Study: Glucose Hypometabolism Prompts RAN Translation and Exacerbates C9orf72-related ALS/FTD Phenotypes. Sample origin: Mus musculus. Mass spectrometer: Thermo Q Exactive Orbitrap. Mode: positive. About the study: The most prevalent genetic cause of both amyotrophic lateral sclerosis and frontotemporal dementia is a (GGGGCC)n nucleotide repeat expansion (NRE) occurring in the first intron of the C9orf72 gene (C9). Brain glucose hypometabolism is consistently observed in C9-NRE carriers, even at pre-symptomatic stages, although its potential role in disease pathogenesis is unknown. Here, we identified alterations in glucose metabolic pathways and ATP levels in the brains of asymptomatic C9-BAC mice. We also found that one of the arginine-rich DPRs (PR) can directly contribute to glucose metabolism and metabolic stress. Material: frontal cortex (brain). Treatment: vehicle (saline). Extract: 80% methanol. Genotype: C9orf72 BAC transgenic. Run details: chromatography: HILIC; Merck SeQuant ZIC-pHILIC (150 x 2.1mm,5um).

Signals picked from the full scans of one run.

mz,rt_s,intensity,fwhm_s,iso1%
112.087,639,4.5e5,31,-
114.091,640,1.1e6,10,-
133.080,640,1.1e6,12,-
76.039,640,7.0e5,11,-
176.102,642,4.2e6,6,-
136.061,642,5.7e5,116,-
261.143,643,8.4e6,11,11
399.143,643,5.2e6,13,17
163.132,644,4.1e6,15,-
223.118,644,2.0e6,8,12
159.076,644,1.8e6,6,6
224.102,644,6.7e5,8,10
241.128,645,6.3e7,8,11
156.076,645,2.9e7,11,6
106.049,645,1.2e7,8,3
118.086,645,1.3e6,10,-
110.071,645,1.2e6,10,16
242.126,645,8.9e5,8,-
452.215,645,5.4e5,8,23
176.102,646,7.7e6,6,7
426.046,646,2.5e6,12,14
214.090,646,5.1e5,19,-
349.116,646,4.3e5,21,13
194.048,646,4.3e5,12,-
637.133,648,7.4e5,7,21
424.194,648,4.7e5,7,25
559.156,649,3.6e6,12,22
262.049,650,1.7e7,15,-
83.060,650,3.2e6,34,-
591.101,650,1.2e6,12,24
185.070,650,1.2e6,6,-
263.049,650,4.2e5,18,-
184.073,652,4.3e8,12,5
348.069,652,9.6e7,12,10
531.134,652,1.6e7,11,16
136.061,652,2.1e6,19,6
695.130,652,2.1e6,10,23
124.999,652,7.3e5,11,-
264.046,652,5.5e5,15,-
395.159,652,5.2e5,13,-
367.138,654,8.0e6,11,11
184.062,655,1.3e6,11,-
370.051,655,9.3e5,14,-
81.044,655,7.4e5,12,-
166.026,655,4.1e5,13,-
427.104,655,4.0e5,12,12
114.066,656,3.1e6,20,-
118.086,656,1.1e6,7,-
206.054,656,8.8e5,18,-
184.059,656,5.7e5,13,-
288.073,657,8.6e5,13,10
263.053,657,6.6e5,15,-
251.069,657,5.4e5,11,-
232.128,659,9.7e6,11,10
175.082,659,4.2e5,12,-
340.027,659,4.1e5,25,-
491.155,661,1.7e6,11,20
655.151,661,6.0e5,11,29
179.048,663,1.2e6,12,6
233.058,663,5.4e5,12,14
308.090,664,1.4e8,13,11
615.172,664,2.3e6,11,24
156.076,667,3.2e6,14,-
81.044,667,7.4e5,22,7
519.177,667,6.7e5,14,23
637.154,669,5.5e5,12,20
84.044,670,3.4e6,5,-
74.096,671,4.0e5,388,-
245.112,673,1.1e6,14,14
330.071,674,4.7e6,21,12
346.045,674,6.9e5,18,-
172.059,674,4.6e5,13,-
148.060,675,7.2e8,12,6
130.049,675,7.6e7,12,0
102.055,675,9.8e6,12,5
131.053,675,4.2e6,12,8
149.057,675,2.9e6,12,-
131.033,675,9.4e5,12,-
171.076,676,8.5e6,13,8
84.044,676,5.5e6,13,4
189.086,676,1.0e6,14,11
148.054,677,5.9e6,11,-
114.066,677,3.4e6,18,-
148.052,677,1.6e6,12,-
148.069,677,1.1e6,12,-
295.112,677,6.5e5,12,-
130.044,677,5.0e5,9,-
123.055,678,1.3e6,30,-
144.065,680,9.6e5,5,-
148.047,680,4.5e5,14,-
90.055,680,4.2e5,194,-
130.159,681,1.5e6,14,-
489.113,682,3.5e6,11,13
104.070,682,2.8e6,24,-
137.070,682,2.2e6,18,-
132.101,682,1.1e6,36,-
304.113,682,5.0e5,12,-
116.070,682,4.9e5,22,-
162.075,683,1.3e7,11,7
116.034,683,5.2e5,4,-
163.132,684,4.6e6,9,-
768.119,684,5.7e5,14,25
74.023,688,6.5e5,6,-
134.044,690,7.6e7,11,0
212.094,690,1.5e7,44,8
116.034,690,4.8e6,9,2
135.048,690,4.3e6,9,2
88.039,690,4.2e6,9,4
175.071,690,1.9e6,11,8
157.060,690,1.5e6,11,8
148.055,690,9.9e5,8,-
233.137,690,4.3e5,11,-
81.044,691,7.2e5,35,-
233.149,693,5.0e7,13,11
276.118,693,2.4e7,11,11
144.101,693,3.8e6,13,7
231.097,693,2.1e6,13,11
249.062,694,6.5e5,13,11
205.081,696,2.3e6,8,7
219.133,696,8.2e5,11,11
156.076,697,4.4e6,25,-
114.091,697,1.3e6,37,-
275.051,697,1.0e6,11,-
470.142,697,6.9e5,22,20
280.101,697,4.6e5,40,17
260.196,699,5.6e6,16,13
256.092,699,2.4e6,11,12
310.112,699,1.3e6,22,-
295.149,699,9.5e5,16,13
212.052,700,1.3e6,11,8
234.076,700,8.5e5,16,7
190.070,701,3.1e6,10,7
424.063,701,9.2e5,11,7
142.026,702,4.0e7,13,0
283.044,702,4.4e6,11,3
353.113,702,5.3e5,13,11
277.138,703,1.5e6,12,13
114.091,703,1.3e6,5,-
143.029,703,9.1e5,13,-
271.103,703,7.1e5,11,12
164.008,703,6.7e5,17,-
173.020,706,1.5e6,4,-
220.081,706,1.0e6,22,9
114.091,707,1.3e6,16,-
384.113,708,5.9e6,11,15
140.010,710,6.8e5,12,-
231.026,710,4.7e5,12,-
176.066,710,4.5e5,10,-
314.039,710,4.3e5,11,-
173.020,711,3.2e6,10,4
247.128,713,8.3e5,12,12
104.070,714,2.6e6,48,-
242.076,716,5.6e5,11,10
195.002,716,4.1e5,11,-
176.055,717,2.2e7,6,-
560.077,717,1.3e6,13,17
235.091,717,7.6e5,16,10
223.074,718,1.8e6,12,7
105.042,719,1.9e6,16,5
116.034,719,7.4e5,11,-
220.003,719,6.5e5,12,-
205.081,719,6.1e5,11,8
351.102,719,5.2e5,12,16
176.055,720,2.5e7,8,7
134.044,720,9.9e6,11,6
158.044,720,4.8e6,13,8
198.037,722,5.8e7,12,7
373.084,722,3.4e6,14,14
239.063,722,2.7e6,12,9
214.010,722,2.5e6,13,7
171.112,722,2.4e6,27,-
88.039,722,7.4e5,14,-
120.065,722,4.4e5,25,-
191.066,723,4.9e5,22,8
83.060,724,2.7e6,30,-
325.042,725,8.1e5,13,10
242.641,726,5.2e5,23,31
205.154,728,5.1e5,17,10
233.112,729,5.4e6,12,10
428.035,729,3.5e6,13,11
81.045,730,7.5e5,243,-
335.072,731,6.8e5,11,10
262.102,731,5.0e5,23,10
447.066,732,2.0e6,12,14
160.075,732,4.1e5,23,12
118.086,735,1.4e6,89,-
151.625,736,4.5e5,11,14
625.113,736,4.1e5,12,21
175.143,737,1.1e6,7,8
608.086,737,9.9e5,14,22
349.053,741,3.6e6,11,10
83.060,741,2.5e6,11,-
137.045,741,9.8e5,12,6
204.086,744,7.7e6,9,8
176.055,744,3.5e6,12,-
186.075,744,2.0e6,9,8
138.054,744,9.1e5,9,7
144.065,744,4.8e5,10,8
144.982,745,1.9e6,27,-
416.859,747,5.1e5,12,5
248.052,747,4.7e5,12,-
324.058,749,1.1e6,14,9
83.060,750,2.1e6,18,-
146.980,751,8.6e5,28,-
203.150,752,4.8e5,34,8
192.032,755,6.3e5,16,7
103.086,764,1.0e6,22,5
123.055,765,1.7e6,355,-
255.096,765,7.1e5,28,11
118.086,766,1.6e6,209,-
136.061,766,8.2e5,197,-
273.036,766,6.5e5,10,7
86.060,766,4.8e5,32,-
437.132,768,7.9e5,12,17
427.093,773,7.1e5,10,14
364.064,786,8.5e6,12,10
152.056,786,6.1e5,11,8
386.045,786,6.0e5,14,12
189.159,787,1.9e7,16,10
83.060,787,1.7e6,7,-
83.060,792,2.1e6,58,-
584.087,792,1.1e6,14,16
405.008,792,4.3e5,15,12
261.036,794,4.2e5,19,-
422.034,794,4.1e5,15,-
130.049,795,8.2e5,78,-
83.060,799,1.7e6,9,-
277.102,806,1.6e7,13,11
263.086,815,4.1e5,12,10
613.157,819,2.2e6,13,24
191.138,819,9.4e5,14,8
307.082,819,4.2e5,14,22
147.076,832,1.6e6,76,-
161.128,834,8.5e5,7,-
144.982,840,9.3e5,239,-
238.037,840,8.6e5,12,6
133.097,841,1.4e6,15,5
116.070,841,6.5e5,22,6
83.060,842,2.2e6,17,-
246.180,845,3.2e6,17,12
305.097,847,9.7e6,13,12
327.078,847,3.8e6,13,12
631.168,847,1.7e6,10,23
343.052,847,4.9e5,13,13
336.139,848,5.3e5,11,13
163.132,851,5.0e6,165,-
355.017,852,1.2e6,11,8
372.044,852,4.0e5,11,8
171.148,854,7.5e5,61,-
263.086,854,4.7e5,11,9
161.128,855,1.5e7,8,8
144.101,856,2.0e6,12,7
171.112,856,1.1e6,65,-
444.030,865,9.8e5,16,11
338.029,869,7.9e5,12,7
161.128,877,1.4e6,20,-
156.076,893,5.9e5,44,-
147.112,894,1.7e7,17,6
130.086,894,2.9e6,17,6
148.116,894,1.2e6,12,2
147.076,907,9.8e5,31,-
136.061,907,6.1e5,58,-
424.100,908,7.3e5,12,16
114.091,912,1.3e6,235,-
464.080,915,1.2e6,13,16
171.149,917,7.2e5,28,-
130.159,919,1.6e6,360,-
176.116,925,6.6e5,26,5
175.118,926,4.5e7,27,7
112.087,937,7.1e5,281,-
171.149,938,7.0e5,30,-
104.070,958,1.2e6,97,-
118.086,971,1.4e6,80,-
105.042,995,6.7e5,127,-
171.149,1004,7.0e5,97,-
234.076,1029,4.2e5,97,8
114.091,1032,1.3e6,97,-
158.153,1033,8.8e5,239,-
186.033,1033,4.1e5,134,-
163.132,1041,5.7e6,196,-
123.055,1043,1.5e6,18,-
118.086,1048,1.2e6,18,-
128.953,1052,4.1e5,96,-
123.079,1761,8.9e6,7,-
124.086,1761,8.9e6,6,-
124.086,1768,1.5e7,7,-
124.086,1783,1.3e7,6,7
123.079,1783,6.1e6,7,-
163.132,1783,2.1e6,11,-
129.127,1783,1.7e6,11,-
154.158,1783,1.4e6,10,-
71.085,1783,1.1e6,12,-
113.132,1783,4.4e5,12,-
